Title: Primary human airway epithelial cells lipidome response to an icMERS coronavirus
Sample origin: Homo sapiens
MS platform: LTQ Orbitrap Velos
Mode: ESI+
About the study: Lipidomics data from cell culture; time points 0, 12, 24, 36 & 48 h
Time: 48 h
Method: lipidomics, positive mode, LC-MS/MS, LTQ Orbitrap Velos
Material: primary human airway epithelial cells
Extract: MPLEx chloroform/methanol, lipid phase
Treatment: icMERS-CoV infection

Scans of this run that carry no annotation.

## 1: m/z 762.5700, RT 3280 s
124.999,6% / 184.072,100% / 185.076,24% / 186.076,24% / 187.080,5%

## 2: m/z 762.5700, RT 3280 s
184.092,100% / 185.054,33% / 186.031,28% / 186.988,7%

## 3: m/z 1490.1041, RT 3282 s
732.649,87% / 733.677,41% / 746.714,12% / 747.698,5% / 758.668,100% / 759.645,47% / 772.723,15% / 773.790,7% / 915.687,4% / 916.802,3% / 941.771,5% / 942.838,4% / 1432.233,5%

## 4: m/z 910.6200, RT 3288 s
283.089,36% / 479.429,5% / 585.702,14% / 586.672,16% / 603.966,7% / 605.723,20% / 629.678,19% / 650.690,14% / 651.625,100% / 652.742,5% / 655.858,8% / 738.157,7% / 793.721,6% / 820.802,6% / 852.746,10% / 892.714,36% / 893.635,12% / 894.389,6%

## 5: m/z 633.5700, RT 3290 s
191.205,10% / 265.267,11% / 267.305,24% / 268.296,40% / 273.274,14% / 274.273,15% / 275.331,15% / 291.254,42% / 292.309,77% / 293.304,34% / 330.398,14% / 347.340,47% / 348.334,100% / 349.328,57% / 558.657,19% / 559.661,58% / 577.602,18% / 615.667,16%

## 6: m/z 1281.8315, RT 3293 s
648.956,8% / 681.360,4% / 732.861,4% / 733.675,6% / 758.725,100% / 759.884,12% / 772.627,5% / 826.847,3% / 914.055,3% / 966.057,7% / 1021.650,4% / 1184.363,3% / 1222.994,4% / 1224.208,4% / 1264.155,7% / 1272.918,5%

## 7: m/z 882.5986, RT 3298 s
308.103,100% / 464.409,12% / 520.525,99% / 553.608,16% / 575.615,20% / 577.711,11% / 600.396,17% / 603.446,15% / 605.615,13% / 622.400,17% / 696.804,10% / 726.537,12% / 796.014,15% / 808.820,15% / 822.682,76% / 824.769,14% / 864.831,68% / 870.815,19%

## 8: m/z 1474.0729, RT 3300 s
714.652,30% / 715.691,21% / 716.629,84% / 729.728,6% / 730.820,7% / 732.702,12% / 733.771,4% / 741.670,7% / 742.747,13% / 758.084,5% / 758.709,100% / 759.760,28% / 760.736,16% / 772.783,26% / 774.756,3% / 941.845,5% / 1415.295,14%

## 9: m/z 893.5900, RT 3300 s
568.683,3% / 632.692,5% / 633.745,22% / 760.777,24% / 761.782,41% / 762.712,100% / 764.320,4% / 834.934,5% / 849.656,3% / 875.737,22%

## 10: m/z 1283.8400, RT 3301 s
524.472,8% / 552.581,4% / 611.432,7% / 681.467,6% / 730.458,6% / 732.659,82% / 758.642,100% / 759.531,17% / 760.889,7% / 761.790,8% / 772.618,4% / 875.699,8% / 899.656,6% / 992.850,8% / 1051.088,14% / 1104.699,7% / 1265.764,16% / 1266.871,7%

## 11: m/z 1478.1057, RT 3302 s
720.660,88% / 721.665,36% / 732.662,5% / 733.687,3% / 734.710,14% / 735.673,6% / 746.721,5% / 758.709,100% / 759.693,46% / 772.680,13% / 773.787,6% / 903.754,5% / 941.808,7% / 942.863,3% / 1419.321,4% / 1420.344,4%

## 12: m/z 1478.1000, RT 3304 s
719.868,4% / 720.659,76% / 732.709,5% / 734.734,10% / 746.801,4% / 758.648,100% / 759.611,4% / 772.688,16% / 903.730,5% / 941.734,6% / 1419.262,6%

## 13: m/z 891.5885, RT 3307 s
631.701,15% / 758.822,6% / 759.702,35% / 760.677,100% / 873.736,4%

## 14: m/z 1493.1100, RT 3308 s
732.650,47% / 733.645,90% / 734.647,63% / 735.649,12% / 746.670,6% / 747.674,13% / 748.666,10% / 758.680,52% / 759.660,100% / 760.659,71% / 761.659,19% / 772.663,9% / 773.684,14% / 774.656,10% / 916.660,6% / 917.695,5% / 943.801,6% / 1433.282,9%

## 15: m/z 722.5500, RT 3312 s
184.030,100% / 185.025,22% / 186.043,5% / 359.259,5% / 364.253,18% / 597.607,8% / 598.547,10% / 704.629,4%

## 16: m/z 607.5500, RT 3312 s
265.246,13% / 266.287,15% / 267.285,9% / 268.290,5% / 322.360,3% / 495.347,9% / 532.650,4% / 550.797,5% / 551.460,100% / 589.676,3%

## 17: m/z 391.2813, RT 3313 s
71.076,11% / 113.073,41% / 148.996,94% / 167.008,16% / 261.065,15% / 279.111,100% / 373.357,15%

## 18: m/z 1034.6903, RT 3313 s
264.292,50% / 518.623,4% / 530.601,64% / 532.649,11% / 548.613,100% / 710.679,20% / 872.775,52%

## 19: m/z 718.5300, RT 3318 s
184.095,11% / 575.636,10% / 576.685,26% / 577.610,100% / 578.292,5%

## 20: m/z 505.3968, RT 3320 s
193.217,3% / 221.160,6% / 235.209,4% / 277.278,4% / 281.103,5% / 364.360,20% / 388.364,3% / 445.499,16% / 446.363,5% / 447.494,9% / 449.369,8% / 463.540,3% / 469.450,5% / 487.530,100%

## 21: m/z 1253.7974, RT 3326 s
648.740,22% / 652.612,23% / 668.683,19% / 758.739,100% / 760.760,26% / 762.676,29% / 772.883,12% / 788.391,17% / 953.020,14% / 971.599,43% / 973.958,13% / 980.963,15% / 1012.728,20% / 1026.143,13% / 1053.803,15% / 1113.283,16% / 1122.913,19% / 1195.202,36%

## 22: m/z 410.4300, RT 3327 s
102.138,17% / 139.123,10% / 194.152,10% / 214.759,12% / 266.261,12% / 286.249,18% / 296.293,32% / 300.327,11% / 326.722,20% / 332.401,21% / 333.274,10% / 341.304,53% / 349.404,14% / 355.297,13% / 366.775,15% / 391.476,19% / 393.396,100% / 394.199,17%

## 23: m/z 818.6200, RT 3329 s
184.038,7% / 631.685,13% / 632.683,19% / 633.694,100% / 759.689,3% / 800.687,3%

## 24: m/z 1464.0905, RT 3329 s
705.637,5% / 706.634,34% / 720.622,5% / 732.637,100% / 733.709,3% / 746.653,15% / 758.671,44% / 759.716,5% / 772.643,5% / 915.768,8% / 941.731,4% / 942.733,3% / 1405.262,6%

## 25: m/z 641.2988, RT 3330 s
267.272,45% / 340.049,19% / 584.455,19% / 585.440,32% / 622.778,16% / 624.192,100%

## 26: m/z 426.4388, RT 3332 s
102.123,12% / 182.171,10% / 240.254,7% / 259.150,10% / 272.312,18% / 278.225,8% / 298.309,9% / 300.274,44% / 328.332,13% / 339.402,7% / 355.331,9% / 382.407,11% / 391.461,12% / 406.457,7% / 408.443,70% / 409.386,100% / 417.335,7% / 417.937,6%

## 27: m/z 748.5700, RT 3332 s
184.022,100% / 185.009,28% / 186.014,11% / 359.226,20% / 388.347,4% / 390.270,79% / 624.675,5% / 730.599,17%

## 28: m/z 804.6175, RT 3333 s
184.083,38% / 605.686,47% / 618.663,4% / 619.764,58% / 621.628,18% / 663.747,5% / 706.688,4% / 744.986,4% / 745.627,100% / 746.764,5% / 786.667,18% / 787.704,4%

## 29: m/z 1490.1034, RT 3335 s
706.576,4% / 732.615,89% / 746.690,11% / 758.619,100% / 759.624,4% / 772.655,10% / 784.767,5% / 915.665,6% / 941.729,5% / 1431.267,7%

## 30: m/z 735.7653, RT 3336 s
124.999,5% / 184.072,100% / 185.076,22% / 186.077,21% / 187.080,5% / 368.387,8% / 369.389,11%

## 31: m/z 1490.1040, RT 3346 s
706.762,3% / 732.652,32% / 733.658,41% / 734.672,12% / 746.045,4% / 746.714,100% / 747.683,9% / 758.701,34% / 759.670,45% / 760.677,27% / 772.709,7% / 773.787,7% / 784.700,4% / 785.678,5% / 929.778,6% / 1432.192,3% / 1433.237,7%

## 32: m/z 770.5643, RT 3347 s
184.045,100% / 586.686,6% / 587.652,4% / 629.588,25% / 709.572,4% / 710.614,32% / 711.588,40% / 727.558,3%

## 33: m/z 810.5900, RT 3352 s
184.054,100% / 185.020,18% / 186.045,6% / 627.472,4% / 751.643,13% / 792.857,3% / 793.627,3%

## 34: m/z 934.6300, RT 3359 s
287.150,19% / 356.088,28% / 358.258,19% / 575.515,18% / 577.549,100% / 603.725,17% / 605.675,16% / 611.736,20% / 629.630,16% / 635.565,19% / 674.597,27% / 749.550,19% / 759.747,18% / 792.758,17% / 874.685,48% / 876.809,26% / 916.850,89% / 917.724,30%

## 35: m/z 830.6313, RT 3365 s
184.023,35% / 631.678,10% / 643.691,8% / 644.791,8% / 645.685,83% / 647.689,17% / 743.246,4% / 770.595,5% / 771.624,100% / 772.676,14% / 812.696,12%

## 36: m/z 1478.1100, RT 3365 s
692.749,19% / 693.713,19% / 718.780,6% / 719.765,5% / 720.675,14% / 731.922,9% / 732.684,79% / 746.668,100% / 747.768,5% / 758.646,19% / 759.740,6% / 760.648,13% / 772.778,9% / 784.777,7% / 785.738,13% / 929.871,15% / 930.782,7% / 1419.351,9%

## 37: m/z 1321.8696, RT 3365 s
538.603,16% / 746.796,4% / 758.643,15% / 784.799,100% / 787.753,4% / 792.874,6% / 872.946,5% / 881.663,7% / 958.117,7% / 1028.960,5% / 1029.789,7% / 1030.997,4% / 1080.093,6% / 1231.527,5% / 1245.913,6% / 1271.969,3% / 1290.099,5% / 1304.352,3%

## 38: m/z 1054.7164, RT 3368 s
550.608,27% / 568.614,100% / 729.978,6% / 730.802,11% / 892.785,35% / 1036.977,7%

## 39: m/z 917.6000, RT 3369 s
657.817,10% / 770.763,4% / 772.693,9% / 784.754,4% / 785.719,34% / 786.718,100% / 787.744,4%

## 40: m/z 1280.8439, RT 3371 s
731.558,12% / 787.628,9% / 817.612,12% / 843.636,10% / 871.495,19% / 895.425,20% / 899.715,11% / 927.407,56% / 929.752,10% / 951.560,29% / 983.499,100% / 985.857,13% / 1007.587,35% / 1038.931,16% / 1039.657,70% / 1063.806,10% / 1095.522,11% / 1119.829,6%

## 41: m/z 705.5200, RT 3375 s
184.065,36% / 185.059,3% / 563.623,15% / 564.615,100%

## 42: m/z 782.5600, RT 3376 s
184.031,100% / 184.915,4% / 598.630,18% / 599.679,12% / 641.720,3% / 721.660,11% / 722.607,90% / 723.607,69% / 724.671,4%

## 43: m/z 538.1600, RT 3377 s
149.044,66% / 151.041,18% / 167.054,14% / 221.083,10% / 223.063,12% / 281.049,51% / 282.050,27% / 283.047,62% / 299.060,83% / 300.060,38% / 301.057,100% / 343.014,12% / 346.972,18% / 361.024,19% / 415.033,14% / 416.034,14% / 417.032,94% / 505.103,19%

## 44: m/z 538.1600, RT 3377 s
281.094,10% / 282.115,6% / 283.103,12% / 504.307,5% / 505.220,38% / 520.307,22% / 521.204,100%

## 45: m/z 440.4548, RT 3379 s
116.156,6% / 174.171,6% / 252.106,7% / 271.211,5% / 281.272,11% / 322.348,10% / 356.685,27% / 363.350,4% / 366.355,15% / 368.934,4% / 380.449,16% / 404.652,7% / 405.402,14% / 412.700,8% / 423.485,100%

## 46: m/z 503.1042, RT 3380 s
147.065,6% / 149.044,100% / 167.054,29% / 221.083,18% / 239.093,12% / 264.267,8% / 280.263,3% / 281.049,55% / 299.060,91% / 326.963,11% / 341.015,12% / 344.974,46% / 359.026,22% / 415.034,45%

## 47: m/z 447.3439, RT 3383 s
85.101,16% / 99.086,14% / 141.099,63% / 149.039,5% / 289.123,100% / 307.198,27% / 431.092,16%

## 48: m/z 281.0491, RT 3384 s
265.018,12% / 266.998,3% / 281.049,100%

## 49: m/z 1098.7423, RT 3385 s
498.504,5% / 576.774,3% / 594.806,17% / 612.757,100% / 774.856,18% / 785.722,7% / 936.114,7% / 936.891,33% / 1080.938,6%

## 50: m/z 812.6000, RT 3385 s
184.002,100% / 185.004,28% / 185.987,9% / 207.925,10% / 605.609,14% / 627.623,16% / 714.635,5% / 725.614,14% / 753.639,11%

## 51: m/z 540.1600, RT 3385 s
149.044,64% / 150.043,17% / 151.041,44% / 281.050,18% / 282.049,19% / 283.047,56% / 284.046,19% / 285.044,22% / 299.060,28% / 300.060,30% / 301.057,100% / 302.058,30% / 303.055,41% / 346.972,20% / 348.969,17% / 417.032,18% / 418.033,16% / 419.031,51%

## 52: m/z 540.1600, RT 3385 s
283.108,11% / 284.096,4% / 285.084,4% / 507.226,35% / 521.881,5% / 523.156,100%

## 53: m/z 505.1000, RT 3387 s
149.044,100% / 150.042,14% / 151.041,26% / 167.055,21% / 221.083,14% / 281.049,37% / 282.050,13% / 283.047,30% / 299.060,51% / 300.061,26% / 301.057,63% / 343.013,14% / 344.973,17% / 346.972,34% / 361.022,23% / 415.034,16% / 416.032,15% / 417.033,91%

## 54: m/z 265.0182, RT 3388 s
81.110,8% / 107.040,6% / 109.096,9% / 123.073,15% / 125.089,5% / 135.139,17% / 137.087,9% / 149.004,9% / 163.171,7% / 206.986,6% / 211.007,5% / 221.244,6% / 223.187,10% / 246.238,6% / 247.267,100% / 248.158,11% / 249.140,5% / 256.003,5%

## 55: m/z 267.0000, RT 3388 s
93.122,76% / 163.110,77% / 212.834,100% / 239.070,86% / 249.141,79%

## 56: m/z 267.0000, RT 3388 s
113.133,14% / 122.046,11% / 124.113,19% / 127.109,10% / 137.099,8% / 151.163,23% / 169.142,68% / 175.021,8% / 176.167,29% / 194.200,26% / 207.231,53% / 209.236,19% / 221.228,77% / 221.936,6% / 225.255,17% / 231.167,100% / 232.194,7% / 240.949,6%

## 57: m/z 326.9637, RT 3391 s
82.911,4% / 105.145,6% / 127.153,18% / 149.143,15% / 205.180,8% / 207.165,9% / 221.133,21% / 231.270,5% / 250.997,45% / 253.320,4% / 257.202,5% / 281.215,5% / 291.330,7% / 298.365,10% / 299.227,6% / 309.273,100%

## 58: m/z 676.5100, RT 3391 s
95.085,16% / 97.100,14% / 98.104,7% / 109.101,9% / 121.101,15% / 122.104,8% / 135.116,9% / 184.072,54% / 266.282,12% / 267.286,15% / 268.289,9% / 285.240,10% / 286.244,12% / 311.256,56% / 312.260,100% / 313.262,55% / 365.264,12% / 366.264,7%

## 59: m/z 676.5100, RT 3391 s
311.258,13% / 312.268,19% / 313.252,11% / 337.239,3% / 364.291,59% / 365.283,100% / 366.270,63% / 390.282,7% / 391.300,13% / 392.279,9% / 535.572,29% / 658.602,33%

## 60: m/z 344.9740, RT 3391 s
179.208,7% / 199.831,8% / 225.161,11% / 247.309,11% / 274.335,9% / 283.281,7% / 287.862,7% / 309.314,20% / 315.383,7% / 326.369,72% / 327.328,100% / 328.305,35%

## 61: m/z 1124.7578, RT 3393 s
421.090,17% / 478.586,21% / 491.680,15% / 497.458,17% / 498.454,38% / 499.206,28% / 505.336,26% / 638.694,61% / 666.785,25% / 697.474,18% / 748.683,22% / 773.935,33% / 800.883,26% / 811.672,19% / 962.805,100% / 1025.852,16% / 1097.717,36% / 1107.756,37%

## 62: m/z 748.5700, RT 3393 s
184.070,100% / 185.054,30% / 186.024,14% / 364.320,27% / 385.387,10% / 388.346,3% / 390.328,5% / 624.745,7% / 730.698,6%

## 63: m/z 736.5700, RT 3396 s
184.072,100% / 185.076,25% / 186.077,10%

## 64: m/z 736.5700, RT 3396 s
184.067,100% / 185.042,29% / 186.027,11%

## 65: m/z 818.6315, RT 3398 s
184.087,6% / 631.622,12% / 632.687,15% / 633.652,100% / 677.722,3% / 759.708,4% / 760.748,11%

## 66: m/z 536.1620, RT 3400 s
147.065,4% / 149.044,52% / 167.054,15% / 221.083,11% / 223.062,11% / 225.042,3% / 239.093,6% / 281.049,59% / 299.060,100% / 326.964,5% / 341.015,8% / 344.974,19% / 359.026,15% / 415.034,47% / 503.105,3%

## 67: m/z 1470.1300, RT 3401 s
734.677,81% / 735.669,100% / 736.648,29% / 748.685,11% / 749.672,15% / 750.689,4% / 917.690,4% / 918.739,6% / 1410.170,4% / 1411.240,3%

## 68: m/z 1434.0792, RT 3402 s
603.564,10% / 692.669,11% / 699.798,9% / 714.625,6% / 716.622,45% / 718.127,24% / 718.805,76% / 724.877,6% / 730.555,16% / 734.683,65% / 743.819,13% / 759.769,15% / 760.757,100% / 784.654,7% / 884.833,10% / 899.720,18% / 901.817,15% / 1375.239,15%

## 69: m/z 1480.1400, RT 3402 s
718.700,88% / 719.680,100% / 720.669,33% / 732.664,8% / 733.852,14% / 734.672,60% / 735.670,12% / 744.669,16% / 745.712,24% / 746.681,56% / 748.690,11% / 760.681,69% / 761.701,63% / 762.753,20% / 774.720,9% / 775.772,19% / 944.802,8% / 1421.290,8%

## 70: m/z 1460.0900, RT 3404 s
325.238,10% / 589.698,16% / 716.758,8% / 718.769,57% / 730.652,7% / 735.792,5% / 742.796,39% / 744.658,4% / 760.698,100% / 786.802,6% / 871.723,5% / 882.608,6% / 901.853,4% / 919.966,6% / 1004.691,4% / 1401.329,7% / 1442.735,4%

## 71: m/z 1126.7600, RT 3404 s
458.484,19% / 538.244,4% / 551.465,11% / 608.669,5% / 639.773,43% / 641.130,7% / 784.830,62% / 785.690,100% / 786.299,7% / 912.820,19% / 943.944,6% / 964.908,13% / 991.867,16% / 997.822,34% / 1006.736,8% / 1008.130,5% / 1068.159,14%

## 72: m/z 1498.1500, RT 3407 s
734.728,34% / 735.728,85% / 736.699,79% / 737.663,41% / 738.630,6% / 749.768,11% / 750.710,13% / 751.773,6% / 760.705,31% / 761.716,82% / 762.686,100% / 763.694,53% / 764.758,9% / 775.727,15% / 776.727,14% / 777.837,9% / 945.800,6% / 1438.374,12%

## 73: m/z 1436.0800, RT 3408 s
718.705,100% / 732.232,24% / 733.100,12% / 733.906,8% / 744.571,23% / 747.640,4% / 761.651,10% / 797.042,6% / 803.257,6% / 805.333,3% / 858.758,53% / 859.655,58% / 884.618,39% / 885.676,29% / 901.962,32% / 962.707,4%

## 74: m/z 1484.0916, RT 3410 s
601.581,24% / 719.802,14% / 720.689,32% / 721.906,20% / 722.874,17% / 723.650,10% / 726.957,9% / 736.045,22% / 742.695,35% / 747.681,13% / 748.641,26% / 750.872,15% / 760.697,100% / 762.898,12% / 763.825,11% / 764.919,11% / 783.747,26% / 784.783,26%
